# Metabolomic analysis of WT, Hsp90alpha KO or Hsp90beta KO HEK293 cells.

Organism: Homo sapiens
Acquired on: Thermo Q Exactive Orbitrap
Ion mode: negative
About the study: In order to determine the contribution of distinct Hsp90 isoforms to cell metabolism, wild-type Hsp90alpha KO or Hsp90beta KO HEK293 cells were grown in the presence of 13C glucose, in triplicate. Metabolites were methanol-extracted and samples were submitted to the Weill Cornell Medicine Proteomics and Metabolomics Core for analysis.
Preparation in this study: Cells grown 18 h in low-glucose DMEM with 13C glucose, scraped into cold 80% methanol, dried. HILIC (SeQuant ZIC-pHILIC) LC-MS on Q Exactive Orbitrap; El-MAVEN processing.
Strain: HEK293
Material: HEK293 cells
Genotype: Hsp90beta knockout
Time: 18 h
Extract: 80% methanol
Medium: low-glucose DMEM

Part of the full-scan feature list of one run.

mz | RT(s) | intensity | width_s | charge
100.040 | 561 | 3.4e4 | 40 | -
259.130 | 563 | 7.0e4 | 23 | -
410.048 | 563 | 4.6e4 | 9 | -
116.929 | 564 | 3.7e5 | 35 | -
116.973 | 564 | 2.8e5 | 36 | -
178.973 | 564 | 1.1e5 | 36 | -
327.100 | 564 | 9.5e4 | 13 | -
252.066 | 564 | 7.6e4 | 14 | -
232.094 | 564 | 7.0e4 | 16 | -
154.928 | 564 | 4.0e4 | 37 | -
387.026 | 564 | 3.8e4 | 32 | -
275.054 | 564 | 3.4e4 | 15 | -
248.072 | 565 | 4.7e5 | 15 | -
220.050 | 565 | 2.2e5 | 13 | -
242.052 | 565 | 1.3e5 | 15 | -
118.970 | 565 | 9.8e4 | 34 | -
267.079 | 565 | 7.2e4 | 11 | -
143.024 | 565 | 7.2e4 | 11 | -
247.068 | 565 | 3.9e4 | 9 | -
205.051 | 565 | 3.9e4 | 10 | -
156.027 | 567 | 3.8e4 | 9 | -
321.080 | 567 | 3.6e4 | 10 | -
327.088 | 567 | 3.4e4 | 9 | -
187.097 | 568 | 1.3e5 | 49 | -
283.053 | 568 | 6.9e4 | 11 | -
376.071 | 568 | 4.9e4 | 5 | -
244.094 | 568 | 4.4e4 | 20 | -
270.024 | 568 | 3.9e4 | 6 | -
118.041 | 569 | 3.8e5 | 26 | -
350.122 | 569 | 3.7e5 | 15 | -
294.069 | 569 | 2.5e5 | 9 | -
74.024 | 569 | 1.4e5 | 20 | -
317.090 | 569 | 1.4e5 | 9 | -
344.102 | 569 | 1.3e5 | 14 | -
136.052 | 569 | 1.2e5 | 25 | -
250.021 | 569 | 1.1e5 | 11 | -
370.054 | 569 | 8.4e4 | 7 | -
234.047 | 569 | 7.4e4 | 7 | -
398.120 | 569 | 7.3e4 | 9 | -
272.074 | 569 | 6.7e4 | 11 | -
253.009 | 569 | 4.8e4 | 6 | -
188.021 | 570 | 5.0e5 | 11 | -
155.002 | 570 | 3.3e5 | 37 | -
215.040 | 570 | 2.1e5 | 10 | -
288.051 | 570 | 1.9e5 | 12 | -
152.044 | 570 | 1.5e5 | 12 | -
365.116 | 570 | 1.3e5 | 7 | -
469.168 | 570 | 8.4e4 | 6 | -
305.095 | 570 | 4.6e4 | 5 | -
379.146 | 570 | 3.6e4 | 10 | -
223.056 | 570 | 3.4e4 | 11 | -
228.030 | 570 | 3.4e4 | 7 | -
190.018 | 572 | 1.6e5 | 10 | -
283.102 | 572 | 1.0e5 | 10 | -
341.072 | 572 | 7.1e4 | 7 | -
318.150 | 572 | 4.8e4 | 16 | -
119.039 | 572 | 4.3e4 | 36 | -
217.119 | 572 | 4.2e4 | 11 | -
373.125 | 572 | 4.1e4 | 7 | -
149.045 | 573 | 4.6e5 | 12 | 1
211.084 | 573 | 2.8e5 | 11 | -
436.165 | 573 | 2.3e5 | 18 | 1
292.072 | 573 | 2.0e5 | 15 | -
245.043 | 573 | 1.8e5 | 11 | -
408.162 | 573 | 1.5e5 | 12 | -
211.039 | 573 | 1.4e5 | 12 | -
540.217 | 573 | 1.0e5 | 11 | -
319.091 | 573 | 6.6e4 | 10 | -
671.292 | 573 | 6.1e4 | 7 | -
203.104 | 573 | 5.6e4 | 10 | -
343.122 | 573 | 4.9e4 | 13 | -
554.213 | 573 | 4.8e4 | 11 | -
314.119 | 573 | 4.5e4 | 14 | -
187.080 | 573 | 3.9e4 | 21 | -
589.219 | 573 | 3.6e4 | 5 | -
310.114 | 574 | 3.0e5 | 11 | 1
315.142 | 574 | 9.6e4 | 20 | -
130.056 | 574 | 9.3e4 | 11 | -
390.175 | 574 | 6.4e4 | 14 | -
428.215 | 574 | 5.1e4 | 13 | -
315.131 | 574 | 5.0e4 | 8 | -
450.160 | 574 | 4.9e4 | 14 | -
378.134 | 574 | 4.6e4 | 13 | -
414.183 | 574 | 4.3e4 | 12 | -
209.067 | 574 | 3.4e4 | 8 | -
126.936 | 574 | 3.3e4 | 111 | -
319.127 | 575 | 1.2e5 | 13 | -
226.058 | 575 | 1.2e5 | 13 | -
302.101 | 575 | 1.0e5 | 13 | -
299.088 | 575 | 1.0e5 | 18 | -
359.100 | 575 | 1.0e5 | 15 | -
518.234 | 575 | 7.8e4 | 10 | -
222.045 | 575 | 7.1e4 | 20 | -
567.236 | 575 | 3.5e4 | 7 | -
310.126 | 576 | 5.5e5 | 25 | 1
105.019 | 576 | 3.8e5 | 24 | -
139.985 | 576 | 2.6e5 | 14 | -
649.310 | 576 | 1.6e5 | 11 | 1
108.029 | 576 | 8.8e4 | 13 | -
414.170 | 576 | 6.6e4 | 11 | -
